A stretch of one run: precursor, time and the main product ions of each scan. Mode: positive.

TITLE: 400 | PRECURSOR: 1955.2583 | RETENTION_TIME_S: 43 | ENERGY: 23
m/z (Th);Relative %
199.5421;63
202.0657;100
295.4544;59
340.3251;65
654.6234;74
683.8839;73
1327.7811;77
1887.4771;99
1946.1498;69

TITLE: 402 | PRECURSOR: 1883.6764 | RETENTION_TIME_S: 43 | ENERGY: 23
m/z (Th);Relative %
156.0942;77
181.2563;76
365.3154;75
374.8626;80
381.9054;81
819.6028;79
875.9376;81
1097.6881;100

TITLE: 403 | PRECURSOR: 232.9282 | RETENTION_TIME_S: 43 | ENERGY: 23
m/z (Th);Relative %
58.9335;100
99.0897;79
100.0628;88
197.0542;90

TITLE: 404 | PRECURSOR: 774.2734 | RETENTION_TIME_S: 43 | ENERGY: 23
m/z (Th);Relative %
113.9115;87
127.0184;82
128.1093;82
170.9144;100
171.0547;89
223.2151;89

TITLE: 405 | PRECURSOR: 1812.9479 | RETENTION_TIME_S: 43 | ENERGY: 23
m/z (Th);Relative %
195.6845;100
267.3636;78
271.6154;100
366.1766;83
382.6250;83
463.9374;77
797.6981;81

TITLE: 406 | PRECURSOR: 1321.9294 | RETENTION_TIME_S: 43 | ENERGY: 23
m/z (Th);Relative %
154.0196;97
226.9075;92
238.9136;87
440.2163;93
510.0831;92
579.2449;91
593.0651;100
605.9622;99
1163.3766;93
1223.5199;90

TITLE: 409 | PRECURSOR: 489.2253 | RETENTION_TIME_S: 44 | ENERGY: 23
m/z (Th);Relative %
71.0511;8
85.9412;7
193.1503;8
240.7710;9
255.1563;7
489.2245;100

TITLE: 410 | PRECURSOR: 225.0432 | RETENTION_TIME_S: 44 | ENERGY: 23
m/z (Th);Relative %
99.0727;41
113.1459;37
129.8799;39
166.9865;39
192.1118;42
197.9476;38
204.8154;40
225.0428;100

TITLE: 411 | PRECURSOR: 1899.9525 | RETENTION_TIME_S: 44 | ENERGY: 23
m/z (Th);Relative %
155.8509;71
161.9354;76
167.9137;66
168.8098;69
221.4557;66
224.1841;100
290.6500;90
337.4272;78
677.8176;83
780.0202;79
1686.3153;97
1760.7649;89

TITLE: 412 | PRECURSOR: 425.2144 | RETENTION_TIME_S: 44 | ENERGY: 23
m/z (Th);Relative %
66.9331;30
131.1526;33
235.0712;34
358.3776;35
425.2163;100

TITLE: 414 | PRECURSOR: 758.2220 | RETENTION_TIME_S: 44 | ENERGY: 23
m/z (Th);Relative %
111.0562;4
149.0449;6
167.0554;9
194.7969;4
201.8051;4
221.0852;11
225.0430;8
239.0951;16
281.0511;22
299.0616;100
341.0182;5
355.0697;47
359.0286;31
381.3293;4
415.0371;43
429.0891;49
503.1072;53
536.9819;4
551.4952;4
730.1555;4
752.8452;4
758.2260;7

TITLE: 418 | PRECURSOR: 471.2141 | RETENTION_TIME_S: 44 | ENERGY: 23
m/z (Th);Relative %
108.8577;21
238.9287;19
240.9221;24
273.1211;23
455.2402;25
471.2129;100

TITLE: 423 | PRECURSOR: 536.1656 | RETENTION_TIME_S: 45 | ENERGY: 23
m/z (Th);Relative %
107.9208;15
281.0525;20
299.0619;100
359.0298;19
443.1047;15
503.1073;15

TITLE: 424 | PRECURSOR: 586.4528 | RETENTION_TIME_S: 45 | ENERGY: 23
m/z (Th);Relative %
95.3335;100
101.5456;98
174.6161;85
187.2232;88
207.6261;93
266.2079;100

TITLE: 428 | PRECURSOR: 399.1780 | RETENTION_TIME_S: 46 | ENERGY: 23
m/z (Th);Relative %
87.0578;2
132.9177;3
241.1142;3
319.8203;2
399.1778;100

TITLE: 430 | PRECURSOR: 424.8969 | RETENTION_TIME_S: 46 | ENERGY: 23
m/z (Th);Relative %
70.9066;87
79.0977;79
95.8557;97
116.0377;89
173.9375;91
191.0413;93
346.3490;100

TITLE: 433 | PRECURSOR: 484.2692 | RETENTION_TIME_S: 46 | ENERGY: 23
m/z (Th);Relative %
51.9929;43
162.8455;44
201.9289;40
408.3412;43
409.6670;54
484.2757;100

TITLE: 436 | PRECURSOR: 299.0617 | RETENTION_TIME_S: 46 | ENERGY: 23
m/z (Th);Relative %
55.6106;71
57.2104;84
78.7131;71
92.6754;84
134.8068;76
207.5297;82
229.8835;77
299.0618;100

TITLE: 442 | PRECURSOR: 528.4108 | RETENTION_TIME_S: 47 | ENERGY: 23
m/z (Th);Relative %
124.9629;22
203.0850;100
420.2352;23
446.6765;21

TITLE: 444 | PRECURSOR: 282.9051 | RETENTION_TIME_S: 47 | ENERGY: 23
m/z (Th);Relative %
89.1079;85
137.8758;83
203.2130;100
246.1682;84

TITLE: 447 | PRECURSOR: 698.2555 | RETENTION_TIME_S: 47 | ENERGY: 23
m/z (Th);Relative %
202.0888;100
263.1906;53
399.7411;58
418.1367;64
459.1452;56
540.8513;50
564.1575;62

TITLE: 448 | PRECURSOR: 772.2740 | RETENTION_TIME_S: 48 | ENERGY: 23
m/z (Th);Relative %
116.0758;74
195.9311;73
239.0944;100
359.7001;72
521.3281;83
542.7975;68
596.2347;97

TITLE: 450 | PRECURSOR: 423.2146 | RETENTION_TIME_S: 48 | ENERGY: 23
m/z (Th);Relative %
60.9016;9
88.9780;10
203.0704;8
302.8812;8
390.9586;9
423.2138;100

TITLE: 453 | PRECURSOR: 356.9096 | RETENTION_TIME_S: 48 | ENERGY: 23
m/z (Th);Relative %
56.9669;92
99.0104;100
127.9371;96

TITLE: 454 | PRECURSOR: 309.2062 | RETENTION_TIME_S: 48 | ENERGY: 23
m/z (Th);Relative %
54.0519;65
68.0202;56
106.0828;62
202.0654;100
205.0237;80
220.2653;58
257.8848;58
262.8290;73
265.8168;61
290.8194;66

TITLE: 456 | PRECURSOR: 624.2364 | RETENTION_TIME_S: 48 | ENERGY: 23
m/z (Th);Relative %
85.0975;72
88.9782;82
99.9995;72
131.0322;75
236.1493;100
378.1753;90
492.8281;72

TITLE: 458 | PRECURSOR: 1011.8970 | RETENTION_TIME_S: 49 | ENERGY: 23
m/z (Th);Relative %
107.9668;95
117.0004;75
228.9402;81
290.8695;100
365.1866;89
612.6727;87
706.7577;91

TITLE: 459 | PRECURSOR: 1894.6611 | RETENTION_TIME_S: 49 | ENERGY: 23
m/z (Th);Relative %
168.3931;82
199.7466;92
212.8048;99
307.5006;100
334.1946;95
757.2158;88
808.0220;90
1140.9102;95

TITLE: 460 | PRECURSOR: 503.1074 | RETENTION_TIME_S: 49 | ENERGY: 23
m/z (Th);Relative %
167.0556;30
229.2029;23
239.0948;28
281.0513;49
299.0617;100
415.0359;52

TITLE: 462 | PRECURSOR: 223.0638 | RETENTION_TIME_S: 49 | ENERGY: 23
m/z (Th);Relative %
68.0967;11
76.0547;12
90.8888;11
102.9082;11
161.1031;10
223.0634;100

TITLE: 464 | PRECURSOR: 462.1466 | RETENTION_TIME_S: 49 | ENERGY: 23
m/z (Th);Relative %
59.9136;100
117.0436;80
138.8356;94
169.8199;97
183.9122;88
310.0646;82
310.1766;77
345.7961;76

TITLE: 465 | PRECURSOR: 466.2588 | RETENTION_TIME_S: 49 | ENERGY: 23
m/z (Th);Relative %
59.2378;81
69.7695;93
79.3493;87
82.4463;100
100.2950;77
191.0131;89
240.5756;86
342.6556;89

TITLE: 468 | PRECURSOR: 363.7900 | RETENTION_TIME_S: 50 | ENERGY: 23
m/z (Th);Relative %
173.9615;83
318.7928;100

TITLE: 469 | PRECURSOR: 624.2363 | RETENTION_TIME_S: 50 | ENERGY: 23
m/z (Th);Relative %
229.9308;100
250.2348;91
337.6841;98
417.1758;83

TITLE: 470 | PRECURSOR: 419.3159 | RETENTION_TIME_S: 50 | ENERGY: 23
m/z (Th);Relative %
61.9361;72
88.9783;85
149.1811;72
234.9785;73
400.7014;100

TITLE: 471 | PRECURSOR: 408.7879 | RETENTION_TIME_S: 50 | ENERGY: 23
m/z (Th);Relative %
60.9464;77
88.9781;100
132.9944;92
216.0516;88
282.0156;81
299.7146;88

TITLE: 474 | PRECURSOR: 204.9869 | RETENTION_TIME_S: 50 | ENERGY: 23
m/z (Th);Relative %
88.9783;10
104.0377;9
169.0624;10
204.9871;100

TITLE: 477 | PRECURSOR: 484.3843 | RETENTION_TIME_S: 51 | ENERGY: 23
m/z (Th);Relative %
61.0794;58
86.1155;67
87.0389;61
147.9401;73
199.0638;67
202.0657;100
310.1732;69
334.2229;60
340.0275;57

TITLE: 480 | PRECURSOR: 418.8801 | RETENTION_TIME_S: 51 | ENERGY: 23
m/z (Th);Relative %
50.9112;82
92.0941;84
101.0067;97
141.0124;91
150.9942;91
154.0171;86
273.1484;100
411.9011;85

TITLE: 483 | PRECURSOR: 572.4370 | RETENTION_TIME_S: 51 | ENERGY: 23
m/z (Th);Relative %
75.0335;51
82.0404;50
91.9299;50
131.0696;55
166.1965;54
202.0659;100
293.9281;60
376.6931;62
537.2138;54

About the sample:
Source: Homo sapiens
Mass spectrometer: Thermo Orbitrap Exploris 240
Run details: strain: HFF-hTERT fibroblasts; material: cultured fibroblast cells; treatment: mock infection; time: 72 hours post infection; sample source: Primary human fibroblast cells (HFF); chromatography: Reversed phase; Phenomenex Kinetex C18 (100 x 2.1mm,2.6um)
Dataset: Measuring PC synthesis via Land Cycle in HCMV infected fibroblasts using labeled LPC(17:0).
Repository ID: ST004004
